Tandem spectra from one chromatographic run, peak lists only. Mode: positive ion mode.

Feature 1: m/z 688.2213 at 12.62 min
DOMINANT, >30%: m/z 688.219
MINOR, <10%: m/z 453.294 496.339 540.352 554.374 583.395 612.418 656.942 685.458 686.444

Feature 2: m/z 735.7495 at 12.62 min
DOMINANT, >30%: m/z 735.748
MINOR, <10%: m/z 89.061 99.082 431.278 511.336 635.914 698.974 700.481 732.495 733.508

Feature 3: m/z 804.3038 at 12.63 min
DOMINANT, >30%: m/z 99.080 186.125 435.958 454.296 768.761 769.010 801.532 801.802 802.039 802.287

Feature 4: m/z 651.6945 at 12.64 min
DOMINANT, >30%: m/z 651.692
INTERMEDIATE, 10-30%: m/z 467.308 525.353
MINOR, <10%: m/z 389.246 409.268 467.810 496.335 583.396 612.414 641.434

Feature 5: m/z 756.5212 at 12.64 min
DOMINANT, >30%: m/z 117.091 409.262 496.327 525.349 554.373 554.873 583.388 612.410 621.400 679.448

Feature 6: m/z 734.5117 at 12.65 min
DOMINANT, >30%: m/z 175.135 409.261 431.272 438.291 467.317 496.331 699.227 731.299 732.494 732.739

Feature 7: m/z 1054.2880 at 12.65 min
DOMINANT, >30%: m/z 1054.287
INTERMEDIATE, 10-30%: m/z 263.238 307.262
MINOR, <10%: m/z 245.227 308.266 482.312 657.368 701.395 914.172 963.619

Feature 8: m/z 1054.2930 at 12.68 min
DOMINANT, >30%: m/z 1054.289
INTERMEDIATE, 10-30%: m/z 263.239 307.261 657.365
MINOR, <10%: m/z 133.087 144.077 245.226 281.247 308.267 701.392

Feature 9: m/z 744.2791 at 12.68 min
DOMINANT, >30%: m/z 99.080 175.135 409.270 445.951 467.306 496.330 505.339 583.390 679.457 699.473

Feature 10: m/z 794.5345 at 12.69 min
DOMINANT, >30%: m/z 794.535
INTERMEDIATE, 10-30%: m/z 117.092 790.790 791.032 791.289 791.538
MINOR, <10%: m/z 99.080 757.764 757.996 791.775

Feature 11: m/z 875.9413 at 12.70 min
DOMINANT, >30%: m/z 875.936
INTERMEDIATE, 10-30%: m/z 307.262 872.953
MINOR, <10%: m/z 117.091 431.282 467.315 496.832 873.275 873.627 873.847

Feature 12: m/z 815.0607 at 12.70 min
DOMINANT, >30%: m/z 117.091 175.135 496.332 540.363 769.016 794.528 811.827 812.805 813.067 813.305

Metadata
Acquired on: maXis
Run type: blank
Method: no injection blank
Project: GFOP - Food - Plate15 grain
